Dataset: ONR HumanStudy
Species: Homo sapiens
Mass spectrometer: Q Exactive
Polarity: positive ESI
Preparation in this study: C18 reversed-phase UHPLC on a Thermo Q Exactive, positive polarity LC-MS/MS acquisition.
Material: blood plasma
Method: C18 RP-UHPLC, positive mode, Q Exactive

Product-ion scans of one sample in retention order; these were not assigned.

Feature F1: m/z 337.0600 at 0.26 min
strong (>30%): 80.9478 82.9448 96.9217 140.0681 337.0608
medium (5-30%): 90.9765 98.9189 132.0031 135.0028 138.0523 150.9766 160.0342 162.0500 162.1121 164.0291 164.9302 175.0452 203.0771 204.0242 279.0551 280.0913
weak (<5%): 62.9819 104.1069 104.9923 112.8954 141.0716 146.0187 173.1396 176.0654 178.0082 184.0944 217.0555 221.0183 221.0865 233.0499 247.0657

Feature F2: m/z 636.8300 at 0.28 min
strong (>30%): 80.9479 96.9217 112.8956 114.8930 403.0071
medium (5-30%): 82.9448 98.9188 116.8922 135.0046 150.9788 160.0365 162.0501 164.0312 164.9319 191.0401 191.0795 200.0437 206.8971 207.0144 216.9262 256.8242 396.9903 404.0114 418.9803 460.9659 462.9658 518.9346 520.9222
weak (<5%): 134.0199 203.0550 208.8941 219.0848 270.8000 359.0445 419.9883 456.9538

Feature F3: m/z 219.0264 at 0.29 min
strong (>30%): 82.9449 90.9765 144.1018 162.0499
medium (5-30%): 80.9478 85.0283 159.0504 160.0343 177.0609 203.0544
weak (<5%): 60.0811 62.9820 72.0809 84.0805 86.0962 87.9769 98.9189 145.1053 159.0650 172.9524 219.0264

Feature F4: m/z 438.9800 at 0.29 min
strong (>30%): 403.0073
medium (5-30%): 80.9479 381.0234 404.0105
weak (<5%): 62.9820 82.9449 199.9907 207.0141

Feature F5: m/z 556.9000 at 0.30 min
strong (>30%): 403.0072
medium (5-30%): 80.9478 82.9450 96.9216 98.9198 112.8956 114.8942 135.0028 191.0400 207.0172 315.0791 381.0233 404.0106 460.9658 462.9635 520.9222
weak (<5%): 150.9789 162.0523 164.9305 191.0789 196.8679 198.8656 337.0661 375.0123 376.0134 377.0218 405.0188

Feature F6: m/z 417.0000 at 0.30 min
strong (>30%): 381.0252
medium (5-30%): 199.9906 255.0321 323.0196 337.0348 359.0431 382.0283
weak (<5%): 62.9820 269.0475

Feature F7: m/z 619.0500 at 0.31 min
strong (>30%): 403.0073
medium (5-30%): 96.9216 112.8958 114.8932 164.9302 315.0788 337.0621 381.0211 404.0114 438.9799
weak (<5%): 80.9487 135.0046 203.0557 207.0170 353.0395 359.0493 375.0185

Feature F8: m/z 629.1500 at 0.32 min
strong (>30%): 337.0608
medium (5-30%): 204.0241 315.0785 338.0640
weak (<5%): 203.0765 279.0554

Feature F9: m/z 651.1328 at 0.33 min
strong (>30%): 315.0787 359.0430
medium (5-30%): 269.0477 316.0822 360.0464

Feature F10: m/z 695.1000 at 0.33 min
strong (>30%): 315.0793 337.0609 359.0432
medium (5-30%): 199.9910 204.0245 269.0478 279.0601 287.0579 316.0822 338.0650 360.0466 381.0255 403.0068 695.0939
weak (<5%): 112.8967 138.0542 182.0440 203.0792 255.0360 301.0420 353.0395 396.9991

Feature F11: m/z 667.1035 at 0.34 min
strong (>30%): 315.0785 375.0148
medium (5-30%): 316.0822 331.0528 376.0182
weak (<5%): 353.0350 377.0168

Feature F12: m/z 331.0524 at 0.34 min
strong (>30%): 331.0526
medium (5-30%): 225.0543 243.0646 269.0483 287.0541 305.0700
weak (<5%): 56.9651 97.0769 125.1086 132.1027 138.1041 142.0189 143.0333 144.0341 146.0129 149.0702 156.0342 164.0247 164.9318 172.0300 181.0673 194.0448 199.0754 200.0252 201.0570 211.0691 211.1078 212.0910 213.0566 217.0880 226.0611 244.0713 261.0776 287.1252 288.0621 288.1596

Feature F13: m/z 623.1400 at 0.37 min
strong (>30%): 287.0538 331.0441
medium (5-30%): 225.0545 243.0643 261.0797 269.0434 305.0647 315.0776 332.0470 349.0551
weak (<5%): 288.0616 330.9882

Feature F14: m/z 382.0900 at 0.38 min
strong (>30%): 203.0526
medium (5-30%): 112.1006 164.9326 175.0892 204.0642 221.0954 262.0471 280.9661 339.9747
weak (<5%): 86.0971 132.1033 145.0507 159.0072 199.9933 302.0213 324.9969

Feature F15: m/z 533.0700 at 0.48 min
strong (>30%): 264.9872 324.0004
medium (5-30%): 210.0523 222.0469 239.0108 240.0567 251.9834 325.0095 353.0309 367.9915 369.0041 369.1136
weak (<5%): 89.0948 195.9688 196.9764 197.0003 265.9945 280.0131 354.0376 499.3340

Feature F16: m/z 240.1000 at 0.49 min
strong (>30%): 240.1014
weak (<5%): 56.9655 70.0658 84.0812 95.0860 112.0375 120.0822 151.9854 153.0535 172.9542 222.0472 224.0923

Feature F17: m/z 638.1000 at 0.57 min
strong (>30%): 160.0601 293.0969
medium (5-30%): 132.0668 161.0659
weak (<5%): 99.9148 145.8164 163.1061 294.1040 355.0390

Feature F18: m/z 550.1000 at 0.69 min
strong (>30%): 188.0704 205.0970
medium (5-30%): 112.0995 146.0599 189.0742 302.0180 346.0084
weak (<5%): 206.1003 347.0155

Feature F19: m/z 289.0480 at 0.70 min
strong (>30%): 261.0538 279.0642
medium (5-30%): 56.9652 174.0251 192.0330 215.0491 217.0648 235.0755 243.0473 262.0577 280.0681
weak (<5%): 84.9605 233.0622 261.0278

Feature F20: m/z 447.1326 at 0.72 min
strong (>30%): 261.0539
medium (5-30%): 188.0710 192.0356 217.0644 235.0789 262.0576 279.0642 280.0717 316.0651 402.1183
weak (<5%): 205.0993 243.0474 430.1135

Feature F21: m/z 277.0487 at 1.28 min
strong (>30%): 210.0437 213.9224 236.0222 254.0328
medium (5-30%): 55.9351 105.0346 124.0881 149.0252 183.9149 192.0356 201.9251 203.9407 204.0470 231.9332 236.9421 254.9095 272.9251
weak (<5%): 105.0704 169.9342 193.0383 228.0571 234.9526 235.1721 237.0063 255.0160 255.0397 255.9147

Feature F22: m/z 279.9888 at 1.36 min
strong (>30%): 105.0333
medium (5-30%): 106.0377 124.0884 149.0234 204.0466 210.0436 236.0260 254.0334
weak (<5%): 95.0859 108.0454 156.0129 224.0317 228.0571 234.9533 256.9096 257.9714 258.0289 274.9218

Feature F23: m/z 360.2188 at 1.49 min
strong (>30%): 146.0982 360.2177
medium (5-30%): 123.1170 128.0888 145.1030 147.1032
weak (<5%): 81.0702 85.0129 86.0973 102.0919 329.2596 356.2836

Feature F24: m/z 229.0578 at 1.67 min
strong (>30%): 86.0964 181.0970 211.1262 229.0581
medium (5-30%): 128.9520 163.9415 182.1020 212.1308
weak (<5%): 50.0734 67.8962 70.0656 84.9602 86.0604 87.0558 95.0864 146.9625 181.9518 184.1116 186.1497

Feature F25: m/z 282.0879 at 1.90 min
strong (>30%): 124.0869 158.0065 206.0388
medium (5-30%): 92.0493 108.0443 109.0477 125.0906 157.0146 159.0101 204.0436 205.0467 207.0424 213.1133 282.0891
weak (<5%): 68.0497 122.0712

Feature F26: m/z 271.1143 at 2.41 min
strong (>30%): 271.1144

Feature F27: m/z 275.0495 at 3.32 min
strong (>30%): 144.0444
medium (5-30%): 86.0060 99.9869 132.0113 145.0477 275.0520
weak (<5%): 117.9988 211.9302 211.9872 229.9364 252.9524

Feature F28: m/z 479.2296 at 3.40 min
strong (>30%): 285.1841
medium (5-30%): 86.0971 126.0235 141.0199 191.1067 205.1242 243.1404 286.1873 303.2003 304.1953 461.2223
weak (<5%): 85.0290 285.1546

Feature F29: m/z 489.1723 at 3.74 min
strong (>30%): 425.1305 443.1418
medium (5-30%): 123.0425 154.9336 172.9455 190.9559 195.9612 213.9716 327.1671 345.1805 363.1879 407.1263 444.1541 445.1448
weak (<5%): 81.0703 89.0603 148.8944 175.2153 345.1406

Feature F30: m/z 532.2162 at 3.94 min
strong (>30%): 172.9428 190.9535 195.9589 213.9693 427.1446 445.1566
medium (5-30%): 76.0402 154.9321 347.1959 415.3102 428.1579 446.1602 447.1592 486.1929
weak (<5%): 81.0704 136.9233 177.9488 329.1841 409.1400 414.3066 416.3136 487.1935
